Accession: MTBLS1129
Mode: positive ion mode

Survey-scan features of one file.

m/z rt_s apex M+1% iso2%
623.352 140 3.0e3 83 -
493.042 140 2.6e3 - -
612.360 140 2.3e3 72 -
676.826 140 2.3e3 73 -
430.728 140 8.8e3 42 -
435.240 140 4.9e3 44 -
154.004 140 2.3e3 - -
170.060 140 8.6e3 - -
159.091 140 5.5e3 - -
289.049 140 4.8e3 - -
132.080 140 4.6e3 - -
117.057 140 4.4e3 - -
115.053 140 4.3e3 - -
361.208 140 4.2e3 28 -
227.078 140 3.2e3 - -
361.461 140 2.8e3 - -
302.194 140 2.8e3 - -
142.064 140 2.7e3 - -
306.039 140 2.6e3 - -
431.719 140 2.1e3 - -
178.133 140 2.1e3 - -
593.660 140 2.1e3 99 -
621.290 141 3.3e3 68 -
622.318 141 2.8e3 - -
815.329 141 2.4e3 - -
640.263 141 2.3e3 66 -
360.533 141 2.2e3 63 -
427.182 141 3.4e3 - -
632.284 141 2.1e3 65 -
424.717 141 5.1e3 43 -
387.557 141 3.7e3 57 -
471.248 141 2.3e3 - -
471.048 142 4.3e3 - -
566.887 142 3.8e3 - -
588.559 142 3.7e3 35 -
708.106 142 3.5e3 101 -
588.305 142 3.1e3 115 -
470.847 142 3.1e3 - -
366.690 142 2.8e3 54 -
325.520 142 2.5e3 71 -
